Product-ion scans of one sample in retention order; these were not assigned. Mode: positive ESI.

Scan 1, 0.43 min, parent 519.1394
91.0574 21, 149.0450 12, 167.0556 44, 225.0420 5, 239.0950 7, 281.0509 13, 283.0306 13, 299.0612 100, 344.9768 26, 359.0274 5, 415.0370 13

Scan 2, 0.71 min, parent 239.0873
89.0599 30, 105.0337 7, 123.0794 33, 133.0860 17, 163.0753 16, 213.0836 4, 219.9817 4, 239.0872 100

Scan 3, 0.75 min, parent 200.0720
88.9686 20, 90.9478 7, 107.9506 11, 114.9715 7, 125.9613 10, 128.9509 100, 135.9456 39, 146.9614 68, 153.9563 19, 158.9615 40, 176.9829 38, 182.9554 8, 194.9913 7, 200.0717 49

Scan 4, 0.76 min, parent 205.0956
87.0442 7, 105.9345 5, 112.0236 4, 119.9264 4, 128.9509 21, 135.9450 7, 146.9614 8, 149.0234 45, 163.9402 64, 181.9510 30, 186.9565 8, 187.0276 6, 187.0868 22, 205.0972 100

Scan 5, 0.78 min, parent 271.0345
88.0354 6, 95.0853 10, 117.1001 6, 118.0698 6, 176.1006 13, 201.0379 7, 271.0343 100

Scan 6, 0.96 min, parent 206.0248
88.0609 5, 147.0807 17, 159.0683 6, 160.0757 6, 161.0808 5, 188.0707 27, 191.0013 16, 206.0251 100

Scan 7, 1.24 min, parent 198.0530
126.9556 11, 156.9753 5, 166.0867 60, 174.9854 100, 180.1021 57, 198.0527 57

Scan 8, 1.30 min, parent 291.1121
146.0602 100, 259.1153 38

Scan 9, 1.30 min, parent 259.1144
107.0495 38, 125.0711 77, 146.0594 6, 189.1276 5, 203.1182 20, 217.9602 5, 231.1132 23, 259.1154 100

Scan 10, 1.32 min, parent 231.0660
84.9599 5, 125.0714 9, 131.9062 5, 131.9161 5, 146.0601 5, 160.0767 7, 164.9836 54, 184.8049 4, 188.9946 10, 189.1027 23, 231.0657 100

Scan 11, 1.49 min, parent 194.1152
135.0442 47, 135.0918 100, 194.1167 100

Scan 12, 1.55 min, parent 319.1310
182.0838 5, 211.0869 50, 241.0978 10, 247.0869 6, 265.0978 5, 275.1099 3, 283.1072 3, 301.1187 17, 319.1318 100

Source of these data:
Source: Amycolatopsis
MS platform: Q-Exactive
Study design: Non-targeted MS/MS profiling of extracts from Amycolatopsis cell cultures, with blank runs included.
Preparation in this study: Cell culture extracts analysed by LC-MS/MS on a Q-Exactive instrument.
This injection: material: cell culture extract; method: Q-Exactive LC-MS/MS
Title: Amycolatopsis Extracts
